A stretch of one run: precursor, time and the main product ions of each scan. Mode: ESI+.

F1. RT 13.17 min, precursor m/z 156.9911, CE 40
    (74.938 260)
    (84.064 49)
    (92.948 64)
    (94.048 44)
    (96.064 81)
    (110.072 245)
    (111.075 1000)
    (113.108 39)
    (115.964 579)
    (133.975 128)

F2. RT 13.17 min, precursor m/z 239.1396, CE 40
    (166.142 35)
    (194.137 153)
    (198.941 99)
    (198.956 38)
    (213.132 37)
    (216.952 358)
    (222.132 46)
    (234.962 1000)

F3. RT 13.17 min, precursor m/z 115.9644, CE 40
    (57.935 64)
    (70.065 1000)
    (74.938 555)
    (79.005 62)
    (87.052 596)
    (92.949 229)
    (98.097 47)
    (115.965 173)

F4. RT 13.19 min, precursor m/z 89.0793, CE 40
    (71.069 224)
    (72.044 147)
    (89.079 1000)

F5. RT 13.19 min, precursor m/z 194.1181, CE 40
    (71.073 37)
    (72.081 148)
    (98.985 172)
    (123.011 74)
    (158.961 530)
    (176.972 1000)
    (194.115 31)

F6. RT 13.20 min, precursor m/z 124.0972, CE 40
    (83.061 1000)

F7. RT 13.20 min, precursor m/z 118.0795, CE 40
    (50.010 33)
    (58.023 33)
    (58.066 722)
    (59.073 1000)
    (76.933 106)
    (88.060 66)
    (89.068 152)
    (100.056 97)

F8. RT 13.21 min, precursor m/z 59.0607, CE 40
    (59.061 1000)

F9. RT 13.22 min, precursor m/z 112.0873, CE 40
    (84.064 212)
    (91.117 154)
    (95.061 1000)
    (112.088 322)

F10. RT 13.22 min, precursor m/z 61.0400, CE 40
    (61.040 1000)

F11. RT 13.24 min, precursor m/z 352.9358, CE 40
    (98.984 136)
    (158.961 469)
    (176.972 1000)

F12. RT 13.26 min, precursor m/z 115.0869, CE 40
    (69.070 360)
    (70.065 876)
    (72.081 575)
    (74.938 559)
    (98.060 668)
    (115.087 1000)

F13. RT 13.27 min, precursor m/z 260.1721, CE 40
    (84.081 37)
    (114.067 1000)
    (147.113 45)
    (218.940 45)
    (236.951 547)
    (260.172 120)

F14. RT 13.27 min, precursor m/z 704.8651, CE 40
    (98.984 89)
    (116.046 39)
    (126.140 36)
    (158.960 260)
    (176.972 1000)
    (264.726 36)
    (304.222 75)
    (352.937 337)
    (567.482 40)
    (577.700 41)

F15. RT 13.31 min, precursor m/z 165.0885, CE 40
    (89.068 57)
    (100.056 45)
    (102.072 58)
    (118.079 1000)
    (165.088 229)

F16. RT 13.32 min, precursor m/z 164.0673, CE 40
    (82.014 189)
    (89.068 52)
    (100.025 479)
    (100.056 45)
    (102.071 64)
    (106.037 66)
    (117.075 338)
    (117.083 116)
    (118.035 99)
    (118.079 1000)

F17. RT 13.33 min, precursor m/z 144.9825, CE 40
    (75.646 320)
    (95.726 370)
    (121.966 1000)

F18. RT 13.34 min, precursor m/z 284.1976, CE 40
    (150.130 476)
    (155.802 490)
    (173.917 490)
    (195.772 454)
    (239.140 1000)

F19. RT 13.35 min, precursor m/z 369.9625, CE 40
    (158.961 428)
    (176.972 1000)
    (304.233 82)
    (352.938 143)

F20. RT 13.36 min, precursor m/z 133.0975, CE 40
    (70.065 580)
    (105.070 1000)
    (108.117 425)
    (116.071 436)
    (133.101 739)

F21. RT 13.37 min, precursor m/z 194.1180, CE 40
    (71.073 31)
    (72.081 163)
    (98.984 158)
    (123.012 75)
    (158.961 522)
    (176.972 1000)
    (194.115 36)

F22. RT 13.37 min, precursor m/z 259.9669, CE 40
    (114.066 443)
    (218.940 98)
    (236.951 1000)

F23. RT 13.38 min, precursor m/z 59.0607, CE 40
    (59.061 1000)

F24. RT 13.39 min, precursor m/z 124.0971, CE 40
    (83.061 1000)

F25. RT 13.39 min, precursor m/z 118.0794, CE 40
    (58.065 769)
    (59.073 1000)
    (76.933 102)
    (89.068 126)
    (100.056 92)

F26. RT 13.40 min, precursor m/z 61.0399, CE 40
    (61.040 1000)

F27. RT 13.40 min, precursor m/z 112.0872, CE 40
    (95.061 1000)
    (112.087 231)

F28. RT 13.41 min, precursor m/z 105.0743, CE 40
    (53.039 313)
    (65.074 218)
    (95.049 1000)

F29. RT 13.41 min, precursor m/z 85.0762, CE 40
    (58.065 114)
    (68.025 631)
    (68.050 188)
    (85.076 1000)

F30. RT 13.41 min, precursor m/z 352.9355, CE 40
    (98.984 152)
    (158.961 496)
    (176.972 1000)

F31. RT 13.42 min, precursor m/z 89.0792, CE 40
    (71.069 311)
    (72.044 190)
    (72.081 84)
    (81.890 57)
    (89.079 1000)

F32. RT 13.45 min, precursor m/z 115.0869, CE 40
    (70.065 553)
    (72.081 1000)
    (74.938 285)
    (98.061 468)
    (115.087 996)

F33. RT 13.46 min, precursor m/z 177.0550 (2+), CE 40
    (98.984 307)
    (158.961 1000)

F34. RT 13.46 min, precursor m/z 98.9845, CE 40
    (55.055 31)
    (81.045 25)
    (82.065 147)
    (98.984 1000)

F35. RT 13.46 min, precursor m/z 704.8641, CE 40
    (98.984 95)
    (118.891 46)
    (158.961 225)
    (176.972 1000)
    (352.935 475)

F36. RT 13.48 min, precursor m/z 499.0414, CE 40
    (52.066 49)
    (84.081 488)
    (130.086 542)
    (147.113 1000)

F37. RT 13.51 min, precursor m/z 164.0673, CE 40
    (82.014 151)
    (89.068 65)
    (100.025 364)
    (100.055 34)
    (102.071 49)
    (106.037 57)
    (117.075 338)
    (117.083 91)
    (118.035 99)
    (118.079 1000)

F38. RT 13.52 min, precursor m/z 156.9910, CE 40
    (74.938 286)
    (83.061 33)
    (84.064 49)
    (92.948 69)
    (94.048 43)
    (96.064 70)
    (110.072 252)
    (111.075 1000)
    (115.964 551)
    (133.975 121)

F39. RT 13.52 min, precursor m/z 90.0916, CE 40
    (60.057 148)
    (70.065 57)
    (72.081 469)
    (90.095 1000)

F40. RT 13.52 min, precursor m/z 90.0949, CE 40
    (60.057 167)
    (63.060 25)
    (70.066 35)
    (72.081 443)
    (90.095 1000)

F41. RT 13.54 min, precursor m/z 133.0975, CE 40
    (105.071 1000)

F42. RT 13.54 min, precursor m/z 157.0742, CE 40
    (74.938 225)
    (84.064 53)
    (92.948 60)
    (94.048 38)
    (96.064 69)
    (110.072 219)
    (111.075 1000)
    (113.108 34)
    (115.964 495)
    (133.975 99)

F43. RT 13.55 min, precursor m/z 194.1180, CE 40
    (71.073 32)
    (72.081 231)
    (98.984 173)
    (123.011 90)
    (158.961 540)
    (176.972 1000)
    (194.115 35)

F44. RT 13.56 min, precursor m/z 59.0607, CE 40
    (59.061 1000)

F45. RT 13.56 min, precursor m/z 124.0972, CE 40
    (82.928 250)
    (83.060 1000)
    (96.045 261)

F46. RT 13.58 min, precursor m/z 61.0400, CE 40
    (53.416 15)
    (55.926 14)
    (61.040 1000)

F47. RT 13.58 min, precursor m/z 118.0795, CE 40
    (58.066 796)
    (59.073 1000)
    (76.933 66)
    (89.068 245)
    (100.056 112)

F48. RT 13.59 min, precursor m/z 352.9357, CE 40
    (98.984 164)
    (158.961 533)
    (176.972 1000)

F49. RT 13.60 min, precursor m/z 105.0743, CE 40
    (77.039 402)
    (95.049 1000)

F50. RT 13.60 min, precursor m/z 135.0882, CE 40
    (51.668 253)
    (52.430 256)
    (55.274 253)
    (56.409 249)
    (73.065 1000)
    (88.079 469)
    (109.308 302)

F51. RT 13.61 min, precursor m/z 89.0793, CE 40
    (71.069 333)
    (72.045 181)
    (72.081 159)
    (89.079 1000)

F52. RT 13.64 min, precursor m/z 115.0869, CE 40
    (55.055 119)
    (69.070 140)
    (70.065 139)
    (72.081 290)
    (74.938 207)
    (97.065 102)
    (97.076 118)
    (98.060 252)
    (115.087 1000)

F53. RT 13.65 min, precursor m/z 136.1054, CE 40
    (89.092 467)
    (90.095 737)
    (109.011 1000)

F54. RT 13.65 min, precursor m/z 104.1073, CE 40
    (52.316 250)
    (52.345 235)
    (74.843 284)
    (84.682 277)
    (86.060 534)
    (87.410 258)
    (104.107 1000)

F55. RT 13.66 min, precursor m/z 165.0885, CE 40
    (89.068 69)
    (100.056 44)
    (102.071 56)
    (118.079 1000)
    (165.089 229)

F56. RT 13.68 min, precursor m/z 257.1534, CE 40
    (90.092 43)
    (123.011 67)
    (212.096 1000)
    (234.962 50)
    (257.151 122)

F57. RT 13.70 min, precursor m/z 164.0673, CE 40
    (82.014 178)
    (89.068 67)
    (100.025 416)
    (100.055 36)
    (102.072 40)
    (106.037 49)
    (117.075 425)
    (117.083 140)
    (118.035 94)
    (118.079 1000)

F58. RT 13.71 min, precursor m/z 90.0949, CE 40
    (59.068 16)
    (60.057 148)
    (72.081 197)
    (90.095 1000)

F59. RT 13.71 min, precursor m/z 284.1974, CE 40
    (160.976 517)
    (239.107 678)
    (239.139 1000)

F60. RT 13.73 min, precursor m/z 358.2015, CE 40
    (90.092 89)
    (123.011 64)
    (196.815 56)
    (212.096 1000)

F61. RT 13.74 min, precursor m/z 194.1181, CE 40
    (71.073 35)
    (72.081 221)
    (98.984 157)
    (123.011 84)
    (135.045 36)
    (158.961 519)
    (176.972 1000)
    (194.115 36)

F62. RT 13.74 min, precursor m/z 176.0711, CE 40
    (98.984 307)
    (158.961 1000)
    (176.071 48)

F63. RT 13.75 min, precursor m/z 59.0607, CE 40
    (51.074 5)
    (59.061 1000)

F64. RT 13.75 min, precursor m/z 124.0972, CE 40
    (83.061 1000)

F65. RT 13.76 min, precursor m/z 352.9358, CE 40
    (98.984 143)
    (158.961 492)
    (176.972 1000)

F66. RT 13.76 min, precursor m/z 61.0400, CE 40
    (61.040 1000)

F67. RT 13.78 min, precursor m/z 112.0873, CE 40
    (95.061 1000)
    (112.087 260)

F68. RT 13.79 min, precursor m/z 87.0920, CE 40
    (57.942 111)
    (70.065 1000)
    (87.092 311)

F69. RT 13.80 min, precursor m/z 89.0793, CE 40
    (68.077 64)
    (71.069 314)
    (72.044 214)
    (72.081 124)
    (89.079 1000)

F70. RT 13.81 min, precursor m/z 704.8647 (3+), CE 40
    (158.961 210)
    (176.972 1000)
    (352.936 500)
    (576.856 42)
    (617.819 43)
    (1458.931 46)

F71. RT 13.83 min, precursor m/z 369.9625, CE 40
    (69.892 82)
    (158.961 225)
    (170.055 77)
    (176.972 1000)
    (304.222 145)

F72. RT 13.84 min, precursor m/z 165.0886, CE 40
    (89.068 55)
    (100.056 48)
    (102.072 73)
    (118.080 1000)
    (165.089 231)

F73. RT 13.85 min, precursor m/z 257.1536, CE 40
    (90.091 46)
    (100.112 49)
    (123.011 96)
    (212.096 1000)
    (216.952 45)
    (230.277 33)
    (234.962 126)
    (238.937 57)
    (254.104 32)
    (257.150 174)

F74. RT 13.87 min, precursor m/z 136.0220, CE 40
    (109.011 68)
    (136.022 1000)

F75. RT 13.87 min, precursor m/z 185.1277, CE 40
    (64.050 450)
    (75.076 1000)
    (114.092 32)
    (120.095 45)
    (122.085 427)
    (138.106 186)
    (167.082 32)
    (167.104 155)
    (167.118 35)
    (185.128 811)

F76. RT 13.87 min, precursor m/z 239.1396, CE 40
    (166.142 34)
    (194.137 160)
    (198.941 96)
    (198.956 36)
    (216.952 396)
    (222.132 33)
    (234.962 1000)

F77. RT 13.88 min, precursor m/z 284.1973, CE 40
    (127.041 336)
    (239.139 1000)
    (249.126 358)

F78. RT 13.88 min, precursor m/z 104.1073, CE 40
    (61.408 225)
    (65.597 252)
    (86.061 507)
    (104.107 1000)

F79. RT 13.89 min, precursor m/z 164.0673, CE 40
    (82.014 355)
    (89.068 69)
    (100.025 847)
    (102.071 92)
    (105.033 76)
    (117.075 398)
    (117.084 103)
    (118.035 184)
    (118.080 1000)
    (164.070 105)

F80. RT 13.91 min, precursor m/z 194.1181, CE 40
    (72.081 179)
    (98.984 153)
    (123.012 77)
    (158.961 507)
    (176.972 1000)
    (194.116 42)

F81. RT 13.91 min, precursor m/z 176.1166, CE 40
    (60.056 44)
    (70.065 63)
    (71.069 79)
    (98.984 293)
    (117.074 44)
    (130.066 48)
    (158.061 43)
    (158.961 1000)

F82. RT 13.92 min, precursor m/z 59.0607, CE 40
    (50.935 6)
    (59.061 1000)

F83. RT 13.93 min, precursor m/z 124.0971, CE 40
    (83.060 1000)
    (107.061 620)

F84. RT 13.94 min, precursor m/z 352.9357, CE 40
    (98.984 160)
    (158.961 489)
    (176.972 1000)

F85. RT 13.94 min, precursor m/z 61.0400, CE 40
    (61.040 1000)

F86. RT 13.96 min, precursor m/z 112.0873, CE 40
    (50.918 118)
    (70.065 1000)
    (95.061 918)
    (107.992 146)
    (112.087 583)

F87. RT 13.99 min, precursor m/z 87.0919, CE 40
    (70.065 1000)
    (87.092 235)

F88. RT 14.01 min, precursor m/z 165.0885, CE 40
    (89.068 62)
    (100.056 39)
    (102.071 63)
    (118.079 1000)
    (165.089 231)

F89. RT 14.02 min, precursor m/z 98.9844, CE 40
    (81.045 30)
    (82.029 26)
    (82.065 87)
    (92.988 21)
    (98.984 1000)

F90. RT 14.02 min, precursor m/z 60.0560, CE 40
    (60.045 213)
    (60.056 1000)
    (60.064 271)
    (60.081 241)

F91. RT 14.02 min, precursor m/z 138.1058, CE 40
    (61.024 317)
    (75.076 1000)

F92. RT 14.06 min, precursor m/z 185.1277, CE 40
    (64.050 417)
    (75.076 1000)
    (77.091 44)
    (120.095 55)
    (122.085 435)
    (138.106 191)
    (167.104 154)
    (167.118 33)
    (185.128 834)

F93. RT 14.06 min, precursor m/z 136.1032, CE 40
    (65.039 144)
    (91.084 1000)
    (99.013 146)
    (109.011 750)
    (118.079 295)
    (136.103 675)

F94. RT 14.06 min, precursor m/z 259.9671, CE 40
    (218.939 99)
    (236.951 1000)

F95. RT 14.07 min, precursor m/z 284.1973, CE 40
    (53.938 277)
    (236.961 329)
    (239.140 1000)

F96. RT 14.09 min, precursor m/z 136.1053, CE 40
    (73.071 142)
    (91.084 1000)
    (109.011 486)
    (118.080 327)
    (136.103 817)

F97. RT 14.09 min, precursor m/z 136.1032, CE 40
    (91.084 1000)
    (109.011 665)
    (118.079 530)
    (136.103 849)

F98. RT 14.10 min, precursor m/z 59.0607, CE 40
    (59.061 1000)

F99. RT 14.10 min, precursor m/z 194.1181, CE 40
    (71.073 33)
    (72.081 184)
    (98.984 171)
    (123.011 91)
    (135.044 30)
    (158.961 563)
    (176.972 1000)
    (194.115 40)

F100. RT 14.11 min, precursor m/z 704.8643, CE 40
    (98.984 76)
    (158.961 210)
    (176.972 1000)
    (304.228 50)
    (331.287 45)
    (352.937 298)

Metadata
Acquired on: Thermo Q Exactive HF-X Orbitrap
Method: positive ion data-dependent MS/MS
Run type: pooled QC
This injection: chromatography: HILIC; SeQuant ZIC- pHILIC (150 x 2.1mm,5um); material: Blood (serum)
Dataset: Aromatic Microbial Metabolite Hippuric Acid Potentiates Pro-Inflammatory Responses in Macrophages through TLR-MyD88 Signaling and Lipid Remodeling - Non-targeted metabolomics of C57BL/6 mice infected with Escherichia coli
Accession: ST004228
